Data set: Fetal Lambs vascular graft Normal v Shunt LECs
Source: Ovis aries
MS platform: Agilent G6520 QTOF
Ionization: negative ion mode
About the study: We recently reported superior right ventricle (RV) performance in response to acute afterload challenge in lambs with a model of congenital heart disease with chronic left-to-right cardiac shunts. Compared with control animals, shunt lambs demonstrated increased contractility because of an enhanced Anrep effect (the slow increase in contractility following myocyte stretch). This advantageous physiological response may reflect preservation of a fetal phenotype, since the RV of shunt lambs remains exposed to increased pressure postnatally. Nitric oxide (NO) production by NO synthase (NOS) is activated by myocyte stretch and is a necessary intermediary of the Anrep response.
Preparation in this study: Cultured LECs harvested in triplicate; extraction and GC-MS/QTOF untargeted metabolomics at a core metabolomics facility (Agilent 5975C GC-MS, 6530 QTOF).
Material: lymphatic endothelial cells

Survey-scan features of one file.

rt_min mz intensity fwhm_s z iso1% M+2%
24.93 441.868 1.1e3 60 - - -
24.93 209.008 8.4e2 14 - - -
24.94 410.855 1.6e3 45 1 39 -
24.96 264.033 1.6e3 11 - - -
24.96 216.925 1.4e3 26 - - -
24.96 96.969 1.2e3 40 - - -
24.96 520.844 8.8e2 44 - - -
24.99 594.774 1.4e3 132 - - -
24.99 416.873 9.9e2 11 - - -
24.99 612.783 8.3e2 21 - - -
25.01 413.856 1.1e3 15 - - -
25.01 134.972 8.6e2 29 - - -
25.03 264.029 1.3e3 16 - - -
25.03 432.911 1.3e3 11 - - -
25.03 519.848 1.3e3 158 - - -
25.03 248.970 1.3e3 8 - - -
25.03 462.895 1.2e3 12 - - -
25.03 205.013 9.2e2 6 - - -
25.03 161.001 8.9e2 4 - - -
25.04 436.858 1.8e3 9 - - -
25.04 338.964 1.0e3 13 - - -
25.06 265.030 1.8e3 8 - - -
25.06 442.859 9.7e2 31 - - -
25.08 233.044 1.1e3 18 - - -
25.08 490.799 8.3e2 24 - - -
25.08 441.241 8.2e2 25 - - -
25.09 198.997 1.7e3 16 - - -
25.09 408.861 1.6e3 128 - - -
25.09 500.848 1.3e3 6 1 48 -
25.11 218.921 1.1e3 13 - - -
25.11 499.843 9.1e2 13 - - -
25.11 1062.010 8.3e2 18 - - -
25.13 458.898 9.9e2 25 - - -
25.14 208.068 9.4e2 28 - - -
25.16 517.846 1.3e3 22 - - -
25.16 257.926 1.1e3 16 - - -
25.16 462.903 9.1e2 12 - - -
25.18 434.879 1.1e3 25 - - -
25.18 596.807 8.4e2 14 - - -
25.19 438.851 1.6e3 13 - - -
25.19 458.830 1.3e3 25 - - -
25.21 134.974 8.3e2 24 - - -
25.24 458.827 1.3e3 7 - - -
25.24 1031.014 1.1e3 313 - - -
25.24 325.184 9.9e2 16 - - -
25.24 251.017 9.8e2 29 - - -
25.24 250.018 8.6e2 34 - - -
25.26 406.864 1.2e3 57 - - -
25.28 318.895 1.3e3 14 - - -
25.29 300.994 1.2e3 8 - - -
25.29 490.803 9.7e2 8 - - -
25.29 134.971 9.2e2 37 - - -
25.31 372.875 8.9e2 52 - - -
25.33 413.855 1.2e3 14 - - -
25.33 168.962 1.1e3 14 - - -
25.34 458.831 1.4e3 12 - - -
25.34 470.877 8.2e2 28 - - -
25.36 656.790 1.3e3 149 - - -
25.36 305.216 9.4e2 25 - - -
25.36 380.898 8.5e2 15 - - -
25.38 264.033 1.4e3 36 - - -
25.38 415.873 1.2e3 43 - - -
25.38 455.834 1.2e3 129 - - -
25.38 432.916 1.1e3 12 - - -
25.38 416.874 1.1e3 9 - - -
25.39 579.817 1.2e3 8 - - -
25.39 166.024 1.0e3 25 - - -
25.39 199.170 8.8e2 52 - - -
25.39 496.882 8.5e2 26 - - -
25.39 380.911 8.5e2 8 - - -
25.41 222.027 1.4e3 136 - - -
25.41 214.913 1.2e3 41 - - -
25.41 256.898 1.1e3 37 - - -
25.41 205.015 9.9e2 7 - - -
25.44 233.043 9.6e2 6 - - -
25.44 596.815 8.4e2 6 - - -
25.44 353.855 8.4e2 14 - - -
25.46 216.923 1.8e3 154 - - -
25.46 433.293 1.3e3 99 - - -
25.46 168.835 8.5e2 58 - - -
25.46 494.912 8.3e2 14 - - -
25.48 579.811 1.3e3 7 - - -
25.48 205.012 1.2e3 44 - - -
25.48 280.939 1.0e3 43 - - -
25.48 399.863 9.1e2 36 - - -
25.49 416.856 1.1e3 11 - - -
25.49 443.255 1.0e3 22 - - -
25.51 908.051 1.7e3 398 1 29 -
25.51 234.921 1.6e3 159 - - -
25.51 243.969 1.2e3 13 - - -
25.51 253.027 1.2e3 22 - - -
25.51 171.139 1.1e3 23 - - -
25.51 498.877 8.9e2 45 - - -
25.51 291.203 8.7e2 12 - - -
25.53 192.884 1.7e3 9 - - -
25.53 410.859 1.7e3 24 - - -
25.53 577.814 1.2e3 9 - - -
25.53 460.902 9.7e2 26 - - -
25.53 458.897 8.6e2 12 - - -
25.54 257.923 1.3e3 102 - - -
